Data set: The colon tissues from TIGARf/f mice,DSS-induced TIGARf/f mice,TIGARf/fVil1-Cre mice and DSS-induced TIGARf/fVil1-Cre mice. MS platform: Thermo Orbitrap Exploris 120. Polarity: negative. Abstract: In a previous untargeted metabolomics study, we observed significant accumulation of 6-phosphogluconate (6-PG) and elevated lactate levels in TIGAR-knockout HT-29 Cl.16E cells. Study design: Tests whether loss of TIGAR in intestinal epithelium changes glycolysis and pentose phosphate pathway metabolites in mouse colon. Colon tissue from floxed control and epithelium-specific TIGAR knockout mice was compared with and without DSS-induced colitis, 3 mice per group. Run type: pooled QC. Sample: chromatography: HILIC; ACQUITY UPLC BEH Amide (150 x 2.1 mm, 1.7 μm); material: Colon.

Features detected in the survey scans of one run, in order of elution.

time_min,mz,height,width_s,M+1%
2.79,301.1660,2.1e4,14,-
2.79,152.9159,2.1e4,11,-
2.80,240.9249,1.8e5,42,-
2.80,238.9480,1.4e5,49,-
2.80,239.9456,8.9e4,43,-
2.80,192.9814,7.1e4,76,-
2.80,322.9727,6.4e4,59,-
2.80,206.1032,4.6e4,4,-
2.80,177.0406,3.9e4,20,-
2.80,188.0465,2.8e4,36,-
2.80,273.1496,2.5e4,31,-
2.80,175.8830,2.2e4,5,-
2.81,205.0618,9.0e4,10,-
2.81,217.0166,7.1e4,30,-
2.81,173.1183,6.2e4,15,-
2.81,200.0927,5.2e4,12,-
2.81,175.0360,4.3e4,6,-
2.82,265.0981,2.8e4,5,-
2.82,184.0515,2.3e4,17,-
2.86,162.9824,2.2e4,21,-
2.87,170.0459,2.6e5,3,-
2.87,268.0979,8.0e4,8,20
2.87,182.9454,7.2e4,18,-
2.87,268.9105,6.1e4,37,-
2.87,197.9770,5.6e4,6,-
2.87,215.0141,5.6e4,19,-
2.87,156.9040,2.7e4,13,-
2.87,192.0338,2.3e4,4,-
2.88,237.9503,2.2e5,43,-
2.88,213.0172,1.5e5,17,-
2.88,204.8815,7.8e4,41,-
2.88,160.9426,4.0e4,23,-
2.88,270.9882,3.8e4,5,-
2.88,385.9387,3.8e4,26,-
2.88,358.9381,2.8e4,19,-
2.88,202.9079,2.8e4,27,-
2.88,278.0785,2.4e4,3,-
2.89,220.9959,2.5e5,54,8
2.89,175.9525,1.7e5,16,-
2.89,203.9052,1.4e5,45,-
2.89,175.9622,7.7e4,73,-
2.89,182.8946,6.3e4,36,-
2.89,184.8916,5.4e4,37,-
2.89,376.9468,4.3e4,31,-
2.89,225.9572,4.0e4,13,-
2.89,205.9026,4.0e4,20,-
2.89,210.1580,3.3e4,74,-
2.89,230.9246,3.1e4,42,-
2.89,305.9575,2.8e4,53,-
2.89,187.0099,2.7e4,28,-
2.89,163.9332,2.2e4,11,-
2.89,210.9854,2.1e4,3,-
2.89,361.9887,2.1e4,9,-
2.90,190.9860,1.8e5,72,-
2.90,180.9484,1.1e5,18,-
2.90,174.9547,8.0e4,35,-
2.90,219.8996,7.9e4,47,-
2.90,184.9441,5.2e4,10,-
2.90,176.9310,4.3e4,47,-
2.90,176.9502,3.5e4,28,-
2.90,209.0457,3.0e4,44,-
2.90,242.1035,2.4e4,34,-
2.90,383.2223,2.1e4,9,-
2.90,393.9622,1.4e5,60,-
2.90,172.9353,1.0e5,45,-
2.90,217.0166,7.4e4,9,-
2.90,222.9176,6.8e4,43,-
2.90,174.0599,5.5e4,6,-
2.90,383.9398,5.0e4,26,-
2.90,257.9554,4.1e4,16,-
2.90,177.9580,4.0e4,21,-
2.90,244.9031,2.9e4,27,-
2.90,382.0122,2.4e4,17,-
2.90,157.9394,2.2e4,17,-
2.91,159.9156,3.8e4,27,-
2.91,156.9446,2.2e4,14,-
2.94,174.9323,9.5e4,45,-
2.94,218.0494,3.2e4,8,-
2.94,245.9407,2.9e4,42,-
2.94,158.9010,2.4e4,13,-
2.95,219.9230,5.5e4,48,-
2.95,167.8352,2.8e4,17,-
2.97,166.8354,2.2e4,5,-
2.98,368.2412,1.4e5,7,24
2.98,245.0432,4.8e4,15,-
2.98,166.0147,3.8e4,12,-
2.98,208.9876,2.9e4,5,-
2.99,248.0178,5.1e4,15,-
2.99,371.2156,4.6e4,6,-
2.99,321.0292,2.8e4,14,-
2.99,175.9959,2.8e4,32,-
3.00,219.0074,1.4e5,56,-
3.00,188.0346,6.6e4,6,-
3.00,378.9835,3.6e4,40,-
3.00,344.1966,2.8e4,5,-
3.00,313.2384,2.6e4,9,-
3.00,195.9121,2.2e4,19,-
3.00,159.0298,2.1e4,3,-
3.01,176.0466,3.5e4,40,-
3.01,272.0150,2.8e4,5,-
3.01,350.1387,2.1e4,5,-
3.02,163.0402,1.7e5,16,-
3.02,329.2333,4.6e4,20,-
3.02,376.9865,3.3e4,54,-
3.02,224.9929,3.1e4,49,-
3.02,217.9285,2.9e4,40,-
3.02,179.9349,2.9e4,63,-
3.02,176.0353,2.4e4,25,-
3.02,178.8430,2.3e4,6,-
3.03,393.2911,7.3e4,8,-
3.03,215.0019,5.4e4,12,-
3.03,186.0772,4.6e4,10,-
3.03,167.8355,4.4e4,27,-
3.03,151.0402,4.0e4,16,-
3.03,378.9092,2.9e4,39,-
3.04,316.9788,1.1e5,72,-
3.04,176.9975,9.4e4,9,-
3.04,155.9200,9.0e4,45,-
3.04,218.9992,8.0e4,60,-
3.04,221.8967,7.2e4,42,-
3.04,216.9891,6.7e4,6,-
3.04,223.9694,3.9e4,61,-
3.04,217.8987,2.2e4,10,-
3.04,301.1291,2.0e4,5,-
3.05,264.0991,5.4e4,8,-
3.05,297.0661,3.0e4,5,-
3.05,193.0507,2.1e4,6,-
3.07,361.0115,2.3e4,5,-
3.08,214.0333,1.1e5,15,-
3.08,158.0612,8.5e4,15,-
3.08,176.0717,6.2e4,11,-
3.08,173.0356,4.6e4,24,-
3.08,203.0296,4.5e4,18,-
3.08,374.9135,4.2e4,33,-
3.08,245.9937,2.3e4,5,-
3.08,247.9712,2.1e4,5,-
3.09,192.8807,2.0e5,46,-
3.09,196.8753,1.3e5,46,-
3.09,242.9205,8.3e4,42,-
3.09,264.9195,4.2e4,10,-
3.09,168.9104,3.7e4,30,-
3.09,318.9743,3.5e4,34,-
3.09,262.9225,3.5e4,10,-
3.09,227.1290,2.9e4,38,-
3.09,225.9574,2.9e4,9,-
3.09,290.0195,2.6e4,10,-
3.09,263.9498,2.6e4,29,-
3.09,196.9111,2.3e4,39,-
3.09,391.0695,2.2e4,5,-
3.09,165.0409,2.1e4,8,-
3.10,211.0589,1.3e5,13,-
3.10,310.9666,1.0e5,12,-
3.10,202.0179,8.7e4,5,-
3.10,250.9758,3.4e4,6,-
3.10,376.9106,3.4e4,49,-
3.10,293.9321,3.4e4,39,-
3.10,156.9445,2.2e4,5,-
3.10,299.2592,2.1e4,13,-
3.10,246.9184,2.1e4,8,-
3.11,309.0688,1.1e5,3,-
3.11,213.9264,1.1e5,52,-
3.11,287.0448,9.7e4,12,-
3.11,158.9472,9.5e4,53,-
3.11,214.9634,7.3e4,81,-
3.11,186.0078,6.8e4,50,-
3.11,193.9158,4.2e4,25,-
3.11,150.9241,3.9e4,16,-
3.12,180.0163,1.2e5,5,-
3.12,312.9622,4.1e4,11,-
3.12,183.0063,4.0e4,17,-
3.12,282.0499,2.9e4,2,-
3.12,252.8917,2.3e4,27,-
3.12,261.0881,2.2e4,9,-
3.12,241.1192,2.2e4,9,-
3.13,202.0264,2.3e5,65,-
3.13,283.0285,1.5e5,60,19
3.13,161.0218,6.4e4,5,-
3.13,150.8879,6.4e4,46,-
3.13,217.0481,5.2e4,5,-
3.13,249.0629,3.0e4,3,-
3.13,359.2221,2.1e4,3,-
3.14,194.8777,2.5e5,47,-
3.14,392.9639,1.1e5,52,-
3.14,214.9037,9.3e4,37,-
3.14,181.8578,5.1e4,26,-
3.14,220.9351,4.5e4,43,-
3.14,319.9533,3.3e4,40,-
3.14,205.9977,3.1e4,41,-
3.14,293.0343,3.0e4,5,-
3.14,171.8886,2.9e4,5,-
3.15,177.8623,1.9e5,41,-
3.15,175.8654,1.7e5,39,-
3.15,202.9874,1.4e5,55,-
3.15,179.8601,1.1e5,26,-
3.15,157.9170,8.2e4,45,-
3.15,221.9327,6.3e4,44,-
3.15,369.9167,4.1e4,28,-
3.15,218.9636,3.8e4,20,-
3.15,170.8424,2.2e4,6,-
3.16,266.9153,1.6e5,42,-
